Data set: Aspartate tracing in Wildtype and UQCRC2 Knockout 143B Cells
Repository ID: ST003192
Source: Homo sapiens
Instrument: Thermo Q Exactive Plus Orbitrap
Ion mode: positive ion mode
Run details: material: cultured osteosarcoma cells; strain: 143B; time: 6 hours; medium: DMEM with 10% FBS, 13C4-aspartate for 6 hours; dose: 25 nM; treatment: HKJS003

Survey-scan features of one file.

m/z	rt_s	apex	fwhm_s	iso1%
290.074	7	6.4e4	29	-
125.082	9	2.7e4	12	-
82.066	10	3.7e4	12	-
222.148	10	3.7e4	9	-
436.341	10	2.9e4	7	-
224.044	10	2.4e4	7	-
445.164	10	2.4e4	7	-
382.041	12	8.7e4	15	-
171.145	13	9.6e4	18	-
161.111	15	3.9e4	66	-
637.467	15	3.2e4	15	-
123.117	16	3.5e4	12	-
573.357	16	2.8e4	10	-
143.039	18	3.5e4	22	-
122.060	18	3.3e4	45	-
95.049	18	3.2e4	15	-
159.157	18	3.2e4	29	-
313.365	18	2.9e4	7	-
213.123	19	4.8e4	72	-
149.074	19	4.8e4	53	-
211.126	19	4.5e4	18	-
192.175	19	4.3e4	63	-
137.025	19	3.1e4	25	-
484.383	19	2.9e4	12	-
193.159	19	2.9e4	9	-
139.086	20	3.3e4	57	-
227.127	20	3.3e4	9	-
543.841	20	2.7e4	12	-
181.170	22	5.1e4	28	-
521.326	22	4.3e4	34	-
340.196	22	3.8e4	10	-
173.128	22	2.8e4	9	-
198.112	22	2.3e4	10	-
165.991	23	4.7e4	70	-
220.206	23	3.8e4	29	-
185.082	23	3.7e4	28	-
327.201	25	4.8e4	76	-
114.055	25	3.3e4	42	-
206.190	25	3.1e4	18	-
298.186	25	2.8e4	12	-
611.184	26	3.0e4	16	-
433.254	26	3.0e4	9	-
267.143	26	3.0e4	7	-
183.070	28	2.6e4	16	-
184.133	29	3.6e4	45	-
304.175	29	3.3e4	26	-
396.331	29	3.3e4	47	-
198.106	31	1.9e5	10	-
215.150	31	1.3e5	10	-
284.294	31	4.5e4	55	-
170.137	31	4.2e4	26	-
209.013	31	3.3e4	32	-
242.174	31	3.3e4	6	-
448.362	31	3.0e4	12	-
760.461	34	3.9e4	57	-
128.953	34	3.8e4	54	-
212.164	34	3.3e4	31	-
198.149	34	3.0e4	47	-
104.037	35	3.8e4	51	-
165.102	35	3.7e4	13	-
878.812	35	3.7e4	39	-
220.169	35	3.1e4	57	-
137.025	38	3.9e4	44	-
209.153	38	3.5e4	23	-
440.357	38	3.5e4	35	-
153.102	38	3.0e4	16	-
193.002	39	5.1e4	74	-
185.128	39	3.8e4	34	-
285.334	39	3.2e4	18	-
160.097	39	2.6e4	9	-
144.102	41	3.8e4	47	-
298.185	41	3.7e4	15	-
93.041	41	3.0e4	12	-
851.785	41	2.4e4	10	-
207.017	42	7.7e4	73	-
126.055	42	4.1e4	41	-
132.065	42	3.7e4	36	-
195.138	42	3.2e4	32	-
88.079	44	5.0e4	15	-
208.133	44	4.1e4	45	-
195.088	44	2.9e4	22	-
222.149	45	4.1e4	55	-
545.460	45	3.5e4	41	-
124.039	45	3.4e4	18	-
458.383	45	3.2e4	39	-
148.076	45	3.0e4	51	-
125.096	45	2.8e4	12	-
565.352	47	3.7e4	10	-
210.112	47	3.4e4	29	-
936.564	47	2.9e4	12	-
437.164	48	6.6e4	20	-
198.196	48	4.7e4	31	-
158.129	48	4.5e4	22	-
138.055	48	4.0e4	51	-
822.751	48	3.6e4	7	-
164.143	48	3.3e4	32	-
242.174	48	3.2e4	10	-
98.072	48	3.0e4	19	-
134.096	48	2.7e4	15	-
134.060	50	4.2e4	50	-
115.054	50	3.3e4	25	-
214.141	51	7.1e4	16	-
452.279	51	3.4e4	16	-
206.154	51	3.4e4	44	-
158.082	51	2.9e4	29	-
74.099	53	8.9e4	32	-
162.091	53	3.0e4	10	-
332.185	53	2.9e4	23	-
758.219	53	2.5e4	13	-
199.177	54	3.2e4	22	-
178.159	54	2.9e4	13	-
499.313	54	2.7e4	13	-
103.956	56	1.7e5	9	-
382.041	56	8.6e4	18	-
141.983	56	4.7e4	76	-
130.164	56	4.0e4	48	-
339.264	56	3.2e4	60	-
231.149	57	1.1e5	19	-
209.107	57	1.0e5	25	-
105.954	57	6.9e4	10	-
389.177	57	5.6e4	26	-
181.170	57	4.5e4	16	-
214.253	57	3.4e4	20	-
364.226	57	3.1e4	22	-
129.048	57	2.8e4	16	-
448.362	58	3.8e4	15	-
173.155	58	3.7e4	38	-
185.082	58	3.7e4	18	-
637.467	58	3.2e4	16	-
187.107	58	3.2e4	31	-
151.112	58	2.8e4	7	-
296.170	58	2.7e4	9	-
212.105	60	7.2e4	64	-
187.096	60	4.4e4	64	-
194.154	60	4.0e4	41	-
206.117	60	3.3e4	16	-
660.486	60	3.0e4	15	-
229.235	61	4.3e4	54	-
167.118	61	3.9e4	16	-
151.075	61	3.8e4	73	-
211.126	61	3.8e4	26	-
904.829	61	3.2e4	15	-
196.206	61	3.1e4	18	-
543.339	63	4.3e4	41	-
235.080	63	4.2e4	31	-
304.190	63	4.0e4	36	-
165.102	63	3.9e4	26	-
267.143	63	3.3e4	31	-
251.070	63	3.0e4	12	-
271.226	63	2.9e4	9	-
684.201	63	2.8e4	22	-
160.097	63	2.6e4	13	-
115.054	64	4.2e4	9	-
177.091	64	3.6e4	31	-
230.248	64	3.0e4	20	-
148.097	64	2.7e4	22	-
74.095	66	6.3e4	26	-
130.154	66	5.8e4	50	-
851.786	66	3.1e4	23	-
282.279	66	3.0e4	15	-
796.736	66	2.4e4	12	-
124.039	67	4.2e4	25	-
159.157	67	3.9e4	12	-
157.097	67	3.3e4	31	-
892.539	67	3.2e4	22	-
227.175	67	3.1e4	13	-
233.914	67	2.9e4	15	-
201.105	67	2.5e4	36	-
168.123	69	2.7e4	13	-
628.383	69	2.7e4	18	-
543.841	69	2.5e4	10	-
109.065	70	3.9e4	13	-
440.357	70	3.5e4	20	-
176.093	70	2.7e4	28	-
400.243	72	6.1e4	77	-
169.170	72	4.6e4	7	-
267.195	72	3.9e4	39	-
716.435	72	3.9e4	12	-
152.100	72	3.6e4	25	-
149.013	72	3.4e4	28	-
264.195	72	2.9e4	10	-
210.112	72	2.9e4	18	-
122.071	72	2.7e4	12	-
560.469	73	3.4e4	18	-
573.357	73	2.8e4	12	-
659.480	73	2.8e4	15	-
249.185	74	3.6e4	12	-
220.133	76	3.6e4	55	-
192.102	76	3.6e4	31	-
208.133	76	3.5e4	9	-
236.073	76	3.1e4	10	-
106.086	76	2.5e4	13	-
382.041	77	1.2e5	15	-
130.154	77	7.9e4	43	-
445.164	77	4.8e4	57	-
73.029	77	4.4e4	69	-
396.331	77	3.9e4	15	-
423.182	79	5.0e4	73	-
95.049	79	2.8e4	15	-
234.185	80	3.7e4	35	-
